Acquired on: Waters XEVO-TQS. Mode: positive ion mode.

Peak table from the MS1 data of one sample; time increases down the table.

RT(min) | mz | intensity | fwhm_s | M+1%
3.59 | 111.847 | 4.7e6 | 27 | -
3.59 | 112.872 | 4.6e6 | 8 | -
3.59 | 112.936 | 4.4e6 | 27 | -
3.59 | 112.360 | 4.1e6 | 27 | -
3.59 | 96.797 | 3.9e6 | 27 | -
3.59 | 96.925 | 3.1e6 | 18 | -
3.59 | 152.898 | 2.9e6 | 24 | -
3.59 | 216.872 | 2.6e6 | 24 | -
3.59 | 222.763 | 2.2e6 | 27 | -
3.59 | 145.982 | 2.1e6 | 10 | -
3.59 | 97.694 | 1.9e6 | 33 | -
3.62 | 84.693 | 5.2e6 | 10 | -
3.62 | 84.757 | 4.2e6 | 75 | -
3.62 | 84.885 | 4.0e6 | 27 | -
3.62 | 129.907 | 3.8e6 | 22 | -
3.62 | 130.099 | 3.4e6 | 16 | -
3.62 | 84.629 | 3.1e6 | 39 | -
3.62 | 129.971 | 2.9e6 | 16 | -
3.62 | 234.098 | 2.6e6 | 20 | -
3.62 | 179.090 | 2.6e6 | 51 | -
3.62 | 151.169 | 2.4e6 | 31 | -
3.62 | 130.292 | 2.1e6 | 31 | -
3.62 | 149.248 | 1.9e6 | 29 | -
3.65 | 110.695 | 9.4e6 | 29 | -
3.65 | 110.823 | 9.3e6 | 24 | -
3.65 | 113.320 | 4.7e6 | 20 | -
3.65 | 195.292 | 2.9e6 | 31 | -
3.65 | 176.656 | 2.6e6 | 33 | -
3.65 | 97.822 | 2.5e6 | 53 | -
3.65 | 182.356 | 2.5e6 | 20 | -
3.65 | 296.019 | 2.2e6 | 37 | -
3.65 | 151.233 | 2.0e6 | 24 | -
3.65 | 97.374 | 1.9e6 | 29 | -
3.69 | 87.127 | 5.4e6 | 33 | -
3.69 | 149.055 | 3.5e6 | 94 | -
3.69 | 122.222 | 2.3e6 | 20 | -
3.69 | 148.607 | 2.2e6 | 16 | -
3.69 | 283.212 | 2.1e6 | 18 | -
3.69 | 98.334 | 1.9e6 | 12 | -
3.69 | 145.853 | 1.6e6 | 14 | -
3.72 | 111.335 | 8.9e6 | 10 | -
3.72 | 111.399 | 5.9e6 | 43 | -
3.72 | 279.754 | 5.5e6 | 33 | -
3.72 | 220.714 | 4.2e6 | 12 | -
3.72 | 133.622 | 2.6e6 | 37 | -
3.72 | 98.142 | 2.4e6 | 31 | -
3.72 | 198.942 | 2.0e6 | 31 | -
3.76 | 177.361 | 3.5e6 | 53 | -
3.76 | 98.206 | 2.9e6 | 24 | -
3.76 | 179.346 | 2.4e6 | 22 | -
3.76 | 222.956 | 2.4e6 | 16 | -
3.76 | 138.745 | 1.9e6 | 33 | -
3.76 | 150.464 | 1.8e6 | 20 | -
3.76 | 118.380 | 1.8e6 | 12 | -
3.79 | 97.950 | 3.4e6 | 37 | -
3.79 | 223.212 | 3.2e6 | 22 | -
3.79 | 97.758 | 3.0e6 | 33 | -
3.79 | 222.507 | 3.0e6 | 39 | -
3.79 | 98.270 | 2.7e6 | 22 | -
3.79 | 55.937 | 2.2e6 | 35 | -
3.79 | 112.680 | 2.0e6 | 14 | -
3.82 | 86.935 | 5.1e6 | 57 | -
3.82 | 100.832 | 3.5e6 | 139 | -
3.82 | 293.265 | 2.4e6 | 16 | -
3.82 | 132.917 | 2.2e6 | 14 | -
3.82 | 234.930 | 2.2e6 | 14 | -
3.82 | 167.051 | 2.0e6 | 16 | -
3.86 | 87.255 | 5.8e6 | 16 | -
3.86 | 86.614 | 3.9e6 | 31 | -
3.86 | 87.575 | 3.7e6 | 61 | -
3.86 | 87.319 | 3.5e6 | 27 | -
3.86 | 178.898 | 3.1e6 | 29 | -
3.86 | 178.834 | 2.8e6 | 18 | -
3.86 | 161.351 | 2.6e6 | 57 | -
3.86 | 145.469 | 2.2e6 | 16 | -
3.86 | 132.021 | 2.0e6 | 33 | -
3.89 | 130.868 | 1.6e7 | 8 | -
3.89 | 130.932 | 1.5e7 | 10 | -
3.89 | 131.188 | 1.5e7 | 12 | -
3.89 | 131.252 | 1.5e7 | 12 | -
3.89 | 130.996 | 1.4e7 | 20 | -
3.89 | 131.316 | 1.3e7 | 14 | -
3.89 | 102.241 | 2.2e6 | 35 | -
3.89 | 55.809 | 2.0e6 | 22 | -
3.89 | 138.937 | 2.0e6 | 20 | -
3.89 | 56.129 | 1.8e6 | 18 | -
3.93 | 85.205 | 5.2e6 | 33 | -
3.93 | 84.949 | 4.4e6 | 49 | -
3.93 | 101.344 | 3.2e6 | 71 | -
3.93 | 84.565 | 2.7e6 | 43 | -
3.93 | 179.282 | 2.3e6 | 18 | -
3.93 | 138.681 | 2.3e6 | 20 | -
3.93 | 198.814 | 1.8e6 | 12 | -
3.96 | 131.380 | 8.5e6 | 12 | -
3.96 | 85.013 | 6.7e6 | 14 | -
3.96 | 128.178 | 6.7e6 | 18 | -
3.96 | 127.986 | 6.6e6 | 22 | -
3.96 | 220.778 | 4.3e6 | 116 | -
3.96 | 84.693 | 3.8e6 | 12 | -
3.96 | 84.757 | 3.7e6 | 12 | -
3.96 | 125.937 | 3.6e6 | 45 | -
3.96 | 126.129 | 3.3e6 | 22 | -
3.96 | 194.395 | 2.7e6 | 12 | -
3.96 | 148.543 | 2.5e6 | 10 | -
3.96 | 148.863 | 2.4e6 | 8 | -
3.96 | 194.587 | 2.4e6 | 39 | -
3.99 | 176.849 | 3.9e6 | 110 | -
3.99 | 148.799 | 3.2e6 | 73 | -
3.99 | 96.733 | 2.9e6 | 12 | -
3.99 | 140.090 | 2.7e6 | 12 | -
3.99 | 149.568 | 2.4e6 | 65 | -
3.99 | 234.162 | 2.1e6 | 29 | -
3.99 | 145.918 | 1.8e6 | 14 | -
4.03 | 128.242 | 8.4e6 | 12 | -
4.03 | 128.050 | 8.4e6 | 22 | -
4.03 | 127.922 | 7.4e6 | 16 | -
4.03 | 128.114 | 7.2e6 | 12 | -
4.03 | 127.794 | 5.5e6 | 16 | -
4.03 | 128.370 | 5.4e6 | 18 | -
4.03 | 84.885 | 4.0e6 | 14 | -
4.03 | 96.925 | 3.9e6 | 18 | -
4.03 | 97.053 | 3.8e6 | 18 | -
4.03 | 194.907 | 3.6e6 | 65 | -
4.03 | 129.971 | 3.6e6 | 24 | -
4.03 | 139.001 | 2.9e6 | 35 | -
4.03 | 129.267 | 2.7e6 | 22 | -
4.03 | 194.715 | 2.7e6 | 35 | -
4.03 | 239.349 | 2.4e6 | 33 | -
4.03 | 139.193 | 2.1e6 | 33 | -
4.03 | 199.198 | 1.9e6 | 12 | -
4.06 | 167.115 | 2.4e6 | 27 | -
4.06 | 176.592 | 2.2e6 | 14 | -
4.06 | 194.523 | 2.0e6 | 16 | -
4.06 | 130.163 | 1.7e6 | 14 | -
4.10 | 127.858 | 6.3e6 | 20 | -
4.10 | 128.434 | 5.3e6 | 22 | -
4.10 | 127.666 | 5.2e6 | 16 | -
4.10 | 127.602 | 3.9e6 | 16 | -
4.10 | 176.977 | 3.4e6 | 73 | -
4.10 | 176.656 | 2.7e6 | 10 | -
4.10 | 176.721 | 2.5e6 | 33 | -
4.10 | 56.065 | 2.5e6 | 12 | -
4.13 | 111.976 | 3.7e6 | 10 | -
4.13 | 176.785 | 3.0e6 | 39 | -
4.13 | 178.578 | 2.8e6 | 53 | -
4.13 | 296.083 | 2.8e6 | 31 | -
4.13 | 139.065 | 2.4e6 | 43 | -
4.13 | 239.221 | 1.9e6 | 16 | -
4.16 | 182.228 | 1.3e7 | 14 | -
4.16 | 181.844 | 1.1e7 | 16 | -
4.16 | 182.164 | 1.0e7 | 16 | -
4.16 | 182.420 | 9.8e6 | 14 | -
4.16 | 182.484 | 7.8e6 | 16 | -
4.16 | 182.548 | 7.2e6 | 12 | -
4.16 | 112.104 | 3.6e6 | 10 | -
4.16 | 113.256 | 3.3e6 | 29 | -
4.16 | 112.360 | 3.2e6 | 18 | -
4.16 | 183.124 | 2.9e6 | 16 | -
4.16 | 183.188 | 2.6e6 | 12 | -
4.16 | 151.169 | 2.6e6 | 24 | -
4.16 | 183.381 | 2.3e6 | 10 | -
4.16 | 198.942 | 2.1e6 | 10 | -
4.16 | 117.675 | 2.0e6 | 39 | -
4.16 | 239.413 | 1.7e6 | 18 | -
4.20 | 182.036 | 1.3e7 | 16 | -
4.20 | 182.100 | 1.2e7 | 12 | -
4.20 | 182.356 | 1.1e7 | 14 | -
4.20 | 182.292 | 1.0e7 | 12 | -
4.20 | 181.780 | 9.9e6 | 16 | -
4.20 | 181.908 | 9.4e6 | 16 | -
4.20 | 181.716 | 8.8e6 | 14 | -
4.20 | 181.651 | 7.5e6 | 12 | -
4.20 | 111.015 | 6.9e6 | 10 | -
4.20 | 112.872 | 5.4e6 | 18 | -
4.20 | 113.000 | 4.5e6 | 20 | -
4.20 | 112.808 | 4.4e6 | 16 | -
4.20 | 114.345 | 3.8e6 | 53 | -
4.20 | 182.996 | 2.7e6 | 33 | -
4.20 | 296.147 | 2.2e6 | 22 | -
4.23 | 181.972 | 1.1e7 | 20 | -
4.23 | 114.281 | 4.6e6 | 53 | -
4.23 | 220.970 | 4.5e6 | 41 | -
4.23 | 113.705 | 4.1e6 | 18 | -
4.23 | 224.428 | 3.6e6 | 35 | -
4.23 | 223.020 | 3.5e6 | 51 | -
4.23 | 113.320 | 3.1e6 | 20 | -
4.23 | 195.228 | 2.9e6 | 18 | -
4.23 | 179.218 | 2.6e6 | 16 | -
4.23 | 182.868 | 2.6e6 | 14 | -
4.27 | 171.469 | 2.9e6 | 49 | -
4.27 | 199.134 | 2.5e6 | 35 | -
4.27 | 223.276 | 2.3e6 | 22 | -
4.27 | 146.174 | 2.0e6 | 27 | -
4.30 | 86.742 | 6.5e6 | 12 | -
4.30 | 85.141 | 5.9e6 | 14 | -
4.30 | 84.821 | 5.5e6 | 12 | -
4.30 | 85.077 | 5.1e6 | 43 | -
4.30 | 85.269 | 4.9e6 | 14 | -
4.30 | 86.614 | 4.4e6 | 18 | -
4.30 | 84.757 | 4.0e6 | 12 | -
4.30 | 177.105 | 3.3e6 | 159 | -
4.30 | 151.105 | 3.2e6 | 16 | -
4.30 | 86.550 | 3.1e6 | 14 | -
4.30 | 177.297 | 2.5e6 | 18 | -
4.30 | 223.340 | 2.2e6 | 20 | -
4.30 | 166.090 | 1.6e6 | 10 | -
4.33 | 128.370 | 6.0e6 | 18 | -
4.33 | 125.745 | 5.3e6 | 37 | -
4.33 | 126.001 | 4.0e6 | 43 | -
4.33 | 125.809 | 4.0e6 | 43 | -
4.33 | 223.660 | 2.8e6 | 18 | -
4.33 | 223.212 | 2.7e6 | 33 | -
4.33 | 151.041 | 2.6e6 | 22 | -
4.33 | 217.384 | 2.4e6 | 29 | -
4.37 | 131.316 | 1.3e7 | 20 | -
4.37 | 130.804 | 1.3e7 | 18 | -
4.37 | 131.252 | 1.3e7 | 16 | -
4.37 | 131.188 | 1.2e7 | 18 | -
4.37 | 131.060 | 1.2e7 | 18 | -
4.37 | 130.740 | 8.2e6 | 16 | -
4.37 | 133.750 | 3.0e6 | 75 | -
4.37 | 88.344 | 2.9e6 | 71 | -
4.37 | 179.282 | 2.3e6 | 16 | -
4.37 | 148.607 | 2.3e6 | 22 | -
4.37 | 295.891 | 2.1e6 | 24 | -
4.40 | 130.676 | 1.1e7 | 18 | -
4.40 | 130.548 | 9.7e6 | 12 | -
4.40 | 130.612 | 9.6e6 | 14 | -
4.40 | 86.806 | 7.1e6 | 12 | -
4.40 | 86.871 | 5.9e6 | 20 | -
4.40 | 87.063 | 5.4e6 | 16 | -
4.40 | 87.319 | 5.4e6 | 16 | -
4.40 | 86.999 | 5.3e6 | 18 | -
4.40 | 87.191 | 5.1e6 | 29 | -
4.40 | 87.127 | 5.0e6 | 20 | -
4.40 | 101.216 | 3.4e6 | 47 | -
4.40 | 84.693 | 3.1e6 | 18 | -
4.40 | 152.962 | 2.9e6 | 14 | -
4.40 | 122.158 | 2.4e6 | 18 | -
4.40 | 222.635 | 2.2e6 | 35 | -
4.40 | 453.403 | 2.2e6 | 22 | -
4.40 | 199.198 | 1.9e6 | 10 | -
4.40 | 222.763 | 1.8e6 | 14 | -
4.40 | 130.292 | 1.8e6 | 24 | -
4.44 | 126.193 | 4.5e6 | 43 | -
4.44 | 125.873 | 4.5e6 | 43 | -
4.44 | 84.629 | 3.3e6 | 20 | -
4.44 | 84.565 | 3.0e6 | 18 | -
4.44 | 194.971 | 2.9e6 | 47 | -
4.44 | 149.120 | 2.9e6 | 37 | -
4.44 | 55.873 | 2.2e6 | 31 | -
4.44 | 295.955 | 2.1e6 | 22 | -
4.44 | 150.849 | 1.7e6 | 20 | -
4.47 | 130.996 | 1.1e7 | 18 | -
4.47 | 239.028 | 3.4e6 | 67 | -
4.47 | 453.339 | 2.7e6 | 45 | -
4.47 | 453.083 | 2.5e6 | 14 | -
4.47 | 147.711 | 2.5e6 | 16 | -
4.47 | 149.248 | 2.5e6 | 37 | -
4.50 | 111.847 | 3.9e6 | 16 | -
4.50 | 101.152 | 3.5e6 | 35 | -
4.50 | 111.783 | 3.4e6 | 20 | -
4.50 | 129.267 | 3.3e6 | 37 | -
4.50 | 251.964 | 2.1e6 | 18 | -
4.50 | 239.157 | 2.1e6 | 39 | -
4.54 | 111.143 | 1.3e7 | 10 | -
4.54 | 111.207 | 1.2e7 | 10 | -
4.54 | 111.015 | 1.2e7 | 10 | -
4.54 | 111.079 | 1.2e7 | 12 | -
4.54 | 110.951 | 1.2e7 | 12 | -
4.54 | 110.887 | 1.1e7 | 10 | -
4.54 | 111.271 | 1.0e7 | 8 | -
4.54 | 111.335 | 5.2e6 | 12 | -
4.54 | 221.739 | 4.5e6 | 100 | -
4.54 | 133.814 | 4.4e6 | 31 | -
4.54 | 224.364 | 4.2e6 | 55 | -
4.54 | 180.179 | 2.6e6 | 20 | -
4.54 | 122.094 | 2.4e6 | 12 | -
4.57 | 223.852 | 4.6e6 | 63 | -
4.57 | 195.228 | 3.4e6 | 14 | -
4.57 | 222.891 | 3.3e6 | 69 | -
4.57 | 195.164 | 3.1e6 | 20 | -
4.57 | 100.704 | 3.0e6 | 43 | -
4.57 | 146.110 | 3.0e6 | 20 | -
4.57 | 117.739 | 2.7e6 | 131 | -
4.57 | 146.046 | 2.4e6 | 20 | -
4.61 | 118.380 | 2.7e6 | 57 | -
4.61 | 453.275 | 2.4e6 | 20 | -
4.64 | 112.168 | 5.0e6 | 14 | -
4.64 | 177.041 | 3.4e6 | 151 | -
4.64 | 99.487 | 3.1e6 | 10 | -
4.64 | 165.962 | 2.7e6 | 20 | -
4.64 | 166.090 | 2.6e6 | 20 | -
4.67 | 221.163 | 4.2e6 | 114 | -
4.67 | 69.258 | 3.9e6 | 100 | -
4.67 | 223.724 | 3.8e6 | 82 | -
4.67 | 292.817 | 3.7e6 | 39 | -
4.67 | 221.675 | 3.4e6 | 194 | -
4.67 | 216.872 | 3.4e6 | 39 | -
4.67 | 238.836 | 3.2e6 | 20 | -
4.67 | 177.169 | 2.1e6 | 12 | -
4.71 | 165.129 | 7.4e6 | 10 | -
4.71 | 161.287 | 6.4e6 | 12 | -
4.71 | 165.065 | 5.9e6 | 10 | -
4.71 | 164.873 | 5.5e6 | 16 | -
4.71 | 221.227 | 5.1e6 | 35 | -
4.71 | 160.647 | 4.8e6 | 90 | -
4.71 | 221.098 | 4.1e6 | 51 | -
4.71 | 223.084 | 3.8e6 | 51 | -
4.71 | 164.745 | 3.7e6 | 20 | -
4.71 | 222.443 | 3.7e6 | 110 | -
4.71 | 160.583 | 3.6e6 | 16 | -
4.71 | 220.906 | 3.5e6 | 153 | -
4.71 | 161.351 | 3.3e6 | 37 | -
4.71 | 134.134 | 3.2e6 | 69 | -
4.71 | 220.842 | 3.2e6 | 65 | -
4.71 | 222.827 | 3.1e6 | 120 | -
4.71 | 222.507 | 2.7e6 | 20 | -
4.74 | 222.059 | 6.0e6 | 104 | -
4.74 | 224.108 | 3.1e6 | 35 | -
4.74 | 194.651 | 2.9e6 | 22 | -
4.74 | 199.006 | 2.6e6 | 27 | -
4.74 | 238.708 | 2.1e6 | 16 | -
4.78 | 133.878 | 3.6e6 | 57 | -
4.78 | 194.779 | 3.3e6 | 53 | -
4.78 | 178.962 | 3.1e6 | 49 | -
4.78 | 149.184 | 2.8e6 | 16 | -
4.78 | 223.148 | 2.6e6 | 16 | -
4.78 | 145.789 | 2.6e6 | 33 | -
4.78 | 134.006 | 2.5e6 | 75 | -
4.81 | 195.292 | 3.9e6 | 35 | -
4.81 | 238.900 | 3.2e6 | 41 | -
4.81 | 171.469 | 2.8e6 | 12 | -
4.81 | 220.586 | 2.2e6 | 20 | -
4.81 | 293.457 | 2.2e6 | 35 | -
4.84 | 134.262 | 2.9e6 | 77 | -
4.88 | 292.689 | 3.3e6 | 35 | -
4.88 | 195.035 | 3.3e6 | 65 | -
4.88 | 199.326 | 3.2e6 | 16 | -
4.88 | 145.918 | 2.6e6 | 47 | -
4.91 | 68.554 | 3.7e6 | 63 | -
4.91 | 217.384 | 3.7e6 | 45 | -
4.91 | 238.260 | 3.7e6 | 20 | -
4.91 | 145.661 | 3.6e6 | 65 | -
4.91 | 217.320 | 3.6e6 | 71 | -
4.91 | 235.507 | 3.6e6 | 33 | -
4.91 | 114.345 | 3.3e6 | 35 | -
4.91 | 179.026 | 2.1e6 | 18 | -
4.95 | 150.400 | 4.2e6 | 49 | -
4.95 | 195.228 | 2.7e6 | 16 | -
4.95 | 239.093 | 2.6e6 | 10 | -
4.95 | 88.344 | 2.1e6 | 12 | -
4.98 | 178.450 | 6.2e6 | 108 | -
4.98 | 87.831 | 4.4e6 | 51 | -
4.98 | 238.004 | 3.6e6 | 29 | -
4.98 | 238.772 | 3.4e6 | 53 | -
4.98 | 195.099 | 3.3e6 | 57 | -
4.98 | 234.802 | 2.7e6 | 22 | -
4.98 | 179.218 | 2.7e6 | 27 | -
4.98 | 179.730 | 2.3e6 | 22 | -
5.01 | 150.080 | 5.2e6 | 75 | -
5.01 | 128.755 | 5.1e6 | 57 | -
5.01 | 236.595 | 3.8e6 | 31 | -
5.01 | 337.063 | 3.6e6 | 14 | -
5.01 | 150.336 | 3.5e6 | 71 | -
5.01 | 117.803 | 3.4e6 | 61 | -
5.01 | 170.637 | 3.1e6 | 33 | -
5.01 | 280.715 | 2.4e6 | 18 | -
5.05 | 464.480 | 6.5e6 | 16 | -
5.05 | 464.352 | 6.4e6 | 16 | -
5.05 | 464.160 | 6.2e6 | 14 | -
5.05 | 464.544 | 4.1e6 | 16 | -
5.05 | 280.459 | 3.2e6 | 110 | -
5.05 | 337.255 | 2.8e6 | 12 | -
5.05 | 336.999 | 2.8e6 | 16 | -
5.05 | 146.174 | 2.4e6 | 33 | -
5.08 | 194.203 | 7.0e6 | 12 | -
5.08 | 464.096 | 6.7e6 | 12 | -
5.08 | 464.031 | 6.4e6 | 12 | -
5.08 | 464.416 | 5.8e6 | 16 | -
5.08 | 280.138 | 5.8e6 | 96 | -
5.08 | 236.531 | 5.5e6 | 29 | -
5.08 | 464.224 | 5.5e6 | 12 | -
5.08 | 464.288 | 4.1e6 | 14 | -
5.08 | 464.800 | 4.1e6 | 14 | -
5.08 | 56.001 | 3.2e6 | 16 | -
5.08 | 237.171 | 3.1e6 | 16 | -
5.08 | 117.739 | 2.8e6 | 27 | -
5.08 | 297.107 | 2.4e6 | 20 | -
5.11 | 180.307 | 3.4e6 | 35 | -
5.11 | 114.217 | 3.3e6 | 12 | -
5.11 | 117.931 | 3.3e6 | 65 | -
5.11 | 193.627 | 3.2e6 | 16 | -
5.11 | 336.871 | 3.0e6 | 12 | -
5.15 | 508.017 | 1.7e7 | 6 | -
5.15 | 508.529 | 1.5e7 | 12 | -
5.15 | 507.889 | 1.4e7 | 10 | -
5.15 | 235.827 | 1.2e7 | 39 | -
5.15 | 235.699 | 1.1e7 | 84 | -
5.15 | 509.362 | 1.0e7 | 12 | -
